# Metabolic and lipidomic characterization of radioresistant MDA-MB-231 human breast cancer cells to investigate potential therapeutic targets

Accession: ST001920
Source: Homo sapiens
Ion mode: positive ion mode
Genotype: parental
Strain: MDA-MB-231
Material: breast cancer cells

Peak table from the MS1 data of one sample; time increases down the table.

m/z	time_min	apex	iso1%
537.2	1.54	1.8e4	-
612.2	1.54	1.7e4	-
640.1	1.54	1.5e4	-
1040.8	1.54	1.4e4	-
747.3	1.54	1.8e4	-
565.1	1.54	1.5e4	-
685.1	1.54	1.5e4	-
718.4	1.54	2.6e4	-
805.2	1.54	2.5e4	-
986.5	1.54	2.5e4	41
596.4	1.54	1.9e4	-
1168.4	1.54	1.8e4	-
835.3	1.54	1.6e4	-
704.3	1.54	1.6e4	-
1010.1	1.54	2.9e4	-
810.6	1.54	2.1e4	-
796.7	1.54	2.0e4	-
607.7	1.54	1.5e4	-
747.8	1.54	1.5e4	-
1041.3	1.55	1.6e4	-
823.6	1.55	2.0e4	-
706.5	1.55	2.0e4	59
731.9	1.55	1.9e4	-
774.1	1.55	1.7e4	-
797.6	1.55	1.7e4	-
684.4	1.55	1.6e4	-
1086.1	1.55	1.5e4	-
1053.9	1.55	1.5e4	-
623.7	1.55	1.4e4	-
986.0	1.55	2.1e4	-
630.9	1.55	1.9e4	-
745.7	1.55	1.7e4	-
768.1	1.55	1.6e4	-
984.4	1.55	1.4e4	-
610.1	1.55	3.0e4	-
564.3	1.55	2.8e4	-
593.8	1.55	2.3e4	-
595.8	1.55	2.1e4	-
825.0	1.55	1.9e4	-
642.7	1.55	1.6e4	-
777.5	1.55	1.6e4	-
613.2	1.55	1.6e4	-
791.4	1.55	2.4e4	-
719.4	1.55	1.6e4	-
1034.1	1.55	1.6e4	-
1169.3	1.55	1.4e4	-
564.1	1.56	2.2e4	-
703.5	1.56	2.1e4	-
814.5	1.56	2.0e4	-
747.5	1.56	1.9e4	-
796.7	1.56	1.8e4	-
580.8	1.56	1.7e4	-
577.9	1.56	2.5e4	-
815.0	1.56	2.0e4	-
703.5	1.56	2.0e4	-
735.5	1.56	2.0e4	-
579.6	1.56	1.7e4	-
748.4	1.56	1.6e4	-
668.1	1.56	1.5e4	-
598.9	1.56	1.5e4	-
809.2	1.56	1.5e4	-
684.1	1.56	1.8e4	-
685.3	1.56	2.2e4	-
596.9	1.56	1.9e4	-
823.6	1.56	1.6e4	-
631.1	1.56	1.6e4	-
599.2	1.56	1.5e4	-
522.0	1.56	1.5e4	-
776.4	1.56	1.9e4	-
811.6	1.56	1.8e4	-
590.8	1.56	1.7e4	-
591.0	1.56	1.6e4	-
1045.7	1.56	1.5e4	-
480.6	1.56	1.5e4	-
642.3	1.56	1.5e4	-
774.6	1.57	2.2e4	-
835.8	1.57	1.7e4	-
749.4	1.57	1.6e4	-
639.4	1.57	1.5e4	-
762.4	1.57	2.9e4	52
795.7	1.57	1.6e4	-
680.2	1.57	1.6e4	-
1072.4	1.57	1.5e4	-
774.3	1.57	1.5e4	-
578.3	1.57	2.8e4	-
627.1	1.57	2.6e4	-
615.1	1.57	2.1e4	-
775.9	1.57	1.8e4	-
790.8	1.57	1.8e4	-
790.6	1.57	1.7e4	-
985.1	1.57	1.7e4	-
622.5	1.57	1.7e4	-
1055.3	1.57	1.6e4	-
617.0	1.57	1.5e4	-
1058.7	1.57	1.5e4	-
783.6	1.57	1.9e4	-
623.2	1.57	1.7e4	-
824.9	1.57	1.7e4	-
1168.1	1.57	1.4e4	103
894.9	1.57	1.4e4	-
